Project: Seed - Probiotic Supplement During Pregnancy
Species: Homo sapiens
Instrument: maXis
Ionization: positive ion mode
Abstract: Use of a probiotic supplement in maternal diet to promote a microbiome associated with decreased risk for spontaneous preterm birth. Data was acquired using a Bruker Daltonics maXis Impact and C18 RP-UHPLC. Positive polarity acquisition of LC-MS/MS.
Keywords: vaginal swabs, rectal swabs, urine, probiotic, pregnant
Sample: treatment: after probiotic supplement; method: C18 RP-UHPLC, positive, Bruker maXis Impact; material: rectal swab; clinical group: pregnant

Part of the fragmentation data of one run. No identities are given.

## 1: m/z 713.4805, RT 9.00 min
- strong (> 30 %): 713.481
- medium (5–30 %): 115.074
- weak (≤ 5 %): 108.084; 117.091; 137.106; 157.125; 175.130; 233.174; 313.199; 380.242; 387.238; 389.253; 438.290; 445.278; 447.295; 496.328; 503.329; 505.339; 525.353; 561.364; 563.376; 612.419; 621.434; 679.478; 690.483; 690.982; 709.980; 710.473

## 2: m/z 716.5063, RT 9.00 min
- strong (> 30 %): 713.481; 713.982; 714.482
- medium (5–30 %): 115.073; 117.090; 438.292; 690.478; 690.980; 714.986
- weak (≤ 5 %): 313.199; 380.247; 389.253; 409.266; 438.796; 445.278; 447.298; 467.311; 496.332; 496.833; 505.333; 525.856

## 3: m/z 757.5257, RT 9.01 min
- strong (> 30 %): 757.527
- weak (≤ 5 %): 365.135; 729.004; 753.989; 754.505; 755.508; 755.569; 756.014

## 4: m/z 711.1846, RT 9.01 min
- strong (> 30 %): 108.085; 115.073; 117.089; 137.105; 175.133; 233.176; 365.137; 366.143; 505.341; 690.477; 690.980; 691.477; 708.487; 709.467
- medium (5–30 %): 87.043; 99.077; 185.119; 313.203; 331.204; 337.107; 387.239; 389.252; 447.297; 563.380; 621.426; 661.451; 679.469; 707.514

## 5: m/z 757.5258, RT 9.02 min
- strong (> 30 %): 757.526
- weak (≤ 5 %): 365.137; 753.997; 755.568

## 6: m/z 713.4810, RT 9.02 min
- strong (> 30 %): 713.481
- medium (5–30 %): 690.481
- weak (≤ 5 %): 87.042; 108.085; 115.072; 117.090; 137.107; 157.121; 166.127; 175.133; 186.125; 233.178; 262.252; 313.201; 389.252; 409.268; 438.293; 447.296; 467.318; 496.330; 505.343; 525.354; 554.377; 563.382; 690.984; 691.477; 709.970; 710.467

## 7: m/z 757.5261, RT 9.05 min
- strong (> 30 %): 757.526
- weak (≤ 5 %): 756.518; 757.016; 757.404

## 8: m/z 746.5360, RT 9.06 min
- strong (> 30 %): 117.090; 157.103; 175.132; 186.123; 233.174; 389.253; 447.298; 505.341; 563.383; 621.424; 679.468; 737.513
- medium (5–30 %): 81.030; 99.080; 115.074; 157.120; 255.157; 313.201; 331.211; 371.241; 390.257; 448.302; 506.345; 561.366; 564.386; 622.427; 680.469; 738.512

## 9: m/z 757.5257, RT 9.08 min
- strong (> 30 %): 757.526
- weak (≤ 5 %): 756.518; 757.019

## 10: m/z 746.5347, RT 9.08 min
- strong (> 30 %): 117.090; 157.102; 175.132; 186.123; 233.175; 313.199; 331.211; 389.253; 447.296; 448.300; 505.338; 563.382; 621.424; 679.466; 737.510
- medium (5–30 %): 81.030; 99.080; 115.074; 157.120; 371.243; 390.256; 503.322; 506.344; 561.367; 564.383; 619.405; 622.428; 738.509

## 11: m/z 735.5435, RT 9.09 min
- strong (> 30 %): 87.043; 108.085; 115.074; 117.090; 137.106; 157.121; 175.132; 233.175
- medium (5–30 %): 99.079; 101.059; 101.095; 118.092; 166.127; 173.116; 176.133; 215.164; 231.158; 251.186; 291.218; 309.228; 367.272; 425.312
- weak (≤ 5 %): 88.046; 138.109; 159.136; 195.153; 732.505; 733.496

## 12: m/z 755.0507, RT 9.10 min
- strong (> 30 %): 81.031; 117.089; 175.132; 337.107; 389.253; 447.293; 505.334; 563.376; 621.430; 679.472; 752.487; 752.993; 753.495; 753.539
- medium (5–30 %): 115.073; 313.201; 331.215; 737.503; 752.420; 752.546
